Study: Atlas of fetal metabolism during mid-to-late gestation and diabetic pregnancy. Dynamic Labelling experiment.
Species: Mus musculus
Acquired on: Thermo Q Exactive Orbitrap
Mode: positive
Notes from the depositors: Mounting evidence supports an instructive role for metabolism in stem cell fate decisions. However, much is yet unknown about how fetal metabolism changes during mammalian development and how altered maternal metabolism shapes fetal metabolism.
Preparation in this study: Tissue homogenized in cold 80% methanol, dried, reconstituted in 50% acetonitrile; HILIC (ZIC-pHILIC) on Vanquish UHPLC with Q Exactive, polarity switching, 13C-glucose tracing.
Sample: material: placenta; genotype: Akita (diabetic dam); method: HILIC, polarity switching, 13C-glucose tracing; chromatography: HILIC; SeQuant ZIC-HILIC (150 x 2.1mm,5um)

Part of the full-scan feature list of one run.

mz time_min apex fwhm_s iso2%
200.128 19.15 2.8e3 16 -
300.884 19.15 2.7e3 29 -
151.075 19.21 3.6e3 46 -
199.132 19.21 2.8e3 16 -
296.051 19.21 2.7e3 20 -
375.902 19.26 1.0e4 467 -
240.930 19.26 3.6e3 33 -
482.846 19.26 3.2e3 72 -
154.122 19.26 2.8e3 26 -
99.081 19.32 3.8e3 59 -
137.059 19.32 2.8e3 36 -
223.168 19.32 2.6e3 29 -
221.016 19.37 1.3e4 417 -
179.063 19.37 5.5e3 774 -
112.116 19.37 4.3e3 23 -
149.096 19.37 3.6e3 358 -
298.922 19.37 3.2e3 52 -
404.857 19.37 3.1e3 26 -
195.138 19.43 4.7e3 372 -
198.123 19.43 3.7e3 36 -
283.174 19.48 5.5e3 533 -
176.091 19.48 3.6e3 147 -
218.936 19.48 3.4e3 46 -
444.845 19.54 3.8e3 95 -
133.086 19.54 2.9e3 29 -
111.092 19.59 4.0e3 156 -
212.164 19.59 3.4e3 55 -
130.065 19.59 3.3e3 52 -
555.813 19.64 2.9e3 52 -
476.836 19.70 4.8e3 324 -
353.933 19.70 3.2e3 20 -
280.982 19.75 1.0e4 430 -
416.870 19.75 7.5e3 294 -
691.790 19.75 4.6e3 101 -
112.116 19.75 4.5e3 49 -
259.963 19.75 4.2e3 163 -
162.076 19.75 4.0e3 206 -
100.039 19.81 7.1e3 843 -
126.066 19.81 4.4e3 111 -
663.965 19.81 3.6e3 49 -
187.107 19.81 3.6e3 124 -
85.040 19.86 3.5e3 78 -
177.127 19.86 3.3e3 94 -
434.869 19.86 3.0e3 26 -
198.123 19.86 3.0e3 78 -
182.117 19.86 2.9e3 13 -
175.997 19.92 3.2e3 62 -
161.050 19.97 5.2e3 370 -
155.081 19.97 3.7e3 226 -
152.070 19.97 3.3e3 101 -
138.963 19.97 3.2e3 26 -
594.806 19.97 3.2e3 49 -
255.231 19.97 2.7e3 29 -
554.813 20.02 1.2e4 324 -
354.917 20.02 4.7e3 364 -
652.839 20.02 3.7e3 117 -
268.103 20.02 3.5e3 55 -
179.106 20.02 3.4e3 91 -
110.096 20.02 3.3e3 52 -
85.065 20.02 3.1e3 91 -
121.966 20.02 3.0e3 29 -
556.811 20.02 2.7e3 16 -
314.178 20.08 3.4e3 36 -
620.790 20.08 3.2e3 20 -
252.143 20.08 2.6e3 33 -
212.061 20.13 3.4e3 85 -
335.943 20.19 7.4e3 307 -
212.127 20.19 7.1e3 140 -
352.936 20.19 4.6e3 327 -
478.874 20.19 4.0e3 85 -
187.096 20.19 3.4e3 72 -
276.906 20.19 3.3e3 26 -
167.143 20.19 3.2e3 39 -
256.262 20.24 3.8e3 196 -
376.937 20.24 3.0e3 42 -
347.965 20.30 4.3e3 111 -
234.089 20.30 4.0e3 391 -
171.120 20.30 3.7e3 302 -
316.949 20.30 3.1e3 32 -
165.091 20.35 5.4e3 297 -
186.045 20.35 4.9e3 310 -
153.065 20.35 4.5e3 219 -
258.966 20.35 3.8e3 20 -
477.870 20.35 3.5e3 42 -
194.136 20.35 3.4e3 107 -
137.059 20.35 3.4e3 42 -
257.967 20.41 3.2e4 377 -
273.959 20.41 2.0e4 337 -
147.080 20.41 9.1e3 334 -
228.122 20.41 4.6e3 533 -
139.086 20.41 4.1e3 375 -
449.900 20.41 3.6e3 19 -
162.054 20.41 3.1e3 26 -
244.117 20.41 2.8e3 23 -
297.959 20.46 2.2e4 447 -
96.045 20.46 6.2e3 636 -
223.979 20.46 4.7e3 341 -
532.832 20.46 4.4e3 68 -
401.246 20.46 4.4e3 533 -
136.105 20.46 3.6e3 493 -
